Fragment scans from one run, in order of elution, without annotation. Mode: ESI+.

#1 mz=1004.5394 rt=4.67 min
151.0393 : 22; 155.0703 : 6; 205.1149 : 11; 217.1199 : 6; 337.1410 : 8; 349.2357 : 5; 350.1749 : 100; 351.1782 : 31; 352.1823 : 6; 483.1857 : 13

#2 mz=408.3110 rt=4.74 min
86.0607 : 30; 98.9761 : 12; 104.0695 : 6; 116.9831 : 3; 132.0653 : 100; 133.0682 : 8; 287.1765 : 4; 305.1783 : 8; 309.1493 : 4; 365.2015 : 7

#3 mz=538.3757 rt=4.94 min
136.0584 : 2; 148.0610 : 4; 202.1106 : 3; 220.1199 : 27; 221.1215 : 4; 261.1454 : 3; 336.1215 : 8; 337.1268 : 3; 522.3779 : 2; 538.3753 : 100

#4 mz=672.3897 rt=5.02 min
321.0992 : 3; 336.1235 : 100; 337.1267 : 23; 338.1290 : 3; 612.3669 : 2; 672.3890 : 37

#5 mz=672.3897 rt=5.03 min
321.1000 : 4; 336.1236 : 100; 337.1268 : 23; 338.1290 : 3; 612.3689 : 1; 672.3893 : 32

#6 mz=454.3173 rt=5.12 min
107.0863 : 3; 119.0862 : 3; 121.0644 : 2; 128.1050 : 2; 133.1012 : 2; 136.0621 : 96; 137.0634 : 8; 147.1154 : 3; 201.1605 : 4; 454.3174 : 100

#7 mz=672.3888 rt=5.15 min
317.2074 : 4; 321.0988 : 3; 336.1235 : 100; 337.1269 : 21; 338.1320 : 4; 376.1884 : 5; 670.3653 : 1; 672.3895 : 24

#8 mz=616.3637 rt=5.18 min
308.1258 : 12; 321.1030 : 6; 334.1419 : 13; 336.1233 : 100; 337.1259 : 20; 393.9729 : 6; 475.9950 : 6; 477.9890 : 10; 540.0042 : 24; 558.0164 : 6

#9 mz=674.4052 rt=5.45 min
283.2640 : 1; 319.2250 : 1; 321.0995 : 3; 336.1235 : 100; 337.1264 : 23; 338.1289 : 3; 380.2194 : 3; 614.3839 : 1; 672.3885 : 5; 674.4047 : 33

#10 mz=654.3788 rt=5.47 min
321.0999 : 4; 336.1233 : 100; 337.1265 : 23; 338.1299 : 3; 654.3782 : 29

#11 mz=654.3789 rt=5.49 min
321.1003 : 6; 322.1031 : 1; 336.1234 : 100; 337.1267 : 23; 338.1292 : 3; 654.3789 : 24

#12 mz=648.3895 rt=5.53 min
323.2552 : 5; 336.1234 : 100; 337.1265 : 19; 345.2369 : 25; 346.2411 : 6; 347.2537 : 5; 351.2513 : 63; 352.2547 : 10; 614.4371 : 5; 648.3882 : 30
